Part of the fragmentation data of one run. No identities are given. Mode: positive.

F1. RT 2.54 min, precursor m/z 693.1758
MZ	622.037	143.117	126.095	474.964	322.203	309.035	602.582	448.914	584.910	160.108	367.282	270.066	666.259	393.284	565.940	514.850	400.100	414.273	642.960	640.271	447.288	477.984	76.078	688.004	486.290	323.207	211.992
height	100	40	23	22	21	20	18	16	16	16	16	15	15	14	13	13	11	11	11	10	10	10	9	9	9	8	4

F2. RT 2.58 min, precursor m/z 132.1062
MZ	132.105	86.098	87.010
height	100	71	5

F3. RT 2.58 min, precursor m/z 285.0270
MZ	156.011	285.023	108.047	130.020	158.004	157.018	267.988	110.059	132.019	153.167	82.025	92.053	283.115	168.072	108.069	268.145	187.173	163.149	249.146	202.112
height	100	84	19	10	8	6	6	5	4	4	4	4	4	3	3	3	3	3	3	2

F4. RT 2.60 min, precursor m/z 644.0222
MZ	162.048	429.484	435.879	271.116	225.033	369.149	450.290	602.027	308.182	582.015	520.086	367.971	411.126	285.122	311.142	339.229	352.004	494.856	252.093	418.942	517.934	452.915	134.998	530.912	343.034
height	100	97	78	75	72	66	63	63	62	61	54	49	48	46	45	44	44	38	34	34	32	23	19	15	11

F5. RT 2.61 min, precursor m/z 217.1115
MZ	217.110	173.086	155.068	129.055	111.047	153.099	171.110	156.075	127.075	199.092	101.060	181.083	174.080	151.936	106.863
height	100	49	32	19	14	12	9	8	8	7	7	7	6	6	2

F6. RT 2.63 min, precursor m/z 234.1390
MZ	217.108	173.083	155.069	143.116	218.115	127.098	98.101	229.949	97.089	217.150	192.945	176.963	111.044	160.094	113.965	157.088	199.101	125.105	128.072	191.999	167.140	170.059
height	100	68	28	18	17	15	12	10	9	9	9	8	8	7	7	7	7	6	6	4	3	3

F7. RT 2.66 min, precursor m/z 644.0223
MZ	322.961	207.945	363.265	156.014	641.953	551.080	341.101	157.102	361.997	247.037	321.134	622.038	238.072	622.482	465.924	324.962	537.043	628.844	570.252	224.897	399.966
height	100	65	65	63	53	52	47	41	33	32	31	31	30	30	25	24	24	23	21	11	11

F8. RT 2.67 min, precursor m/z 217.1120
MZ	173.080	155.069	137.061	111.046	173.149	185.062	129.058	180.022	101.070	144.016	160.092	171.002	198.971	183.140
height	100	71	62	59	54	53	52	52	50	44	41	40	35	31

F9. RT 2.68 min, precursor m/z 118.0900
MZ	99.983
height	100

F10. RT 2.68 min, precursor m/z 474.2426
MZ	260.111	202.104	133.087	471.764	202.961	321.987	461.300	347.233	472.249	333.035	224.034	179.101	389.258	172.035	459.266	159.069	261.133	175.091	349.216	256.867	450.931	262.149	265.779	453.659
height	100	59	36	34	32	32	32	31	30	27	25	24	22	22	21	20	19	16	15	14	14	13	7	4

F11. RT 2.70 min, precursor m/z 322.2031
MZ	160.097	163.106	322.202	99.042	249.156	299.091	236.992	119.075
height	100	55	49	47	27	24	22	10

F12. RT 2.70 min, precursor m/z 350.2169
MZ	202.109	350.212	143.092	250.153	123.117	136.075	115.037	243.131	314.664	199.092	227.135	263.167	217.127	145.053	82.948	125.091	328.985	198.016	254.928	216.113	287.155	202.141	159.067
height	100	95	55	50	35	32	29	28	23	22	20	20	20	19	19	17	15	15	14	13	11	4	4

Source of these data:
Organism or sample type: Homo sapiens
MS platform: maXis
Study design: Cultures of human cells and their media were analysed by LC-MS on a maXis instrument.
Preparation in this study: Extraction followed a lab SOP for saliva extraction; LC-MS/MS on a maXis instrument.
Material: cell culture
Method: maXis
Study: Human cell cultures
Keywords: cell cultures, media
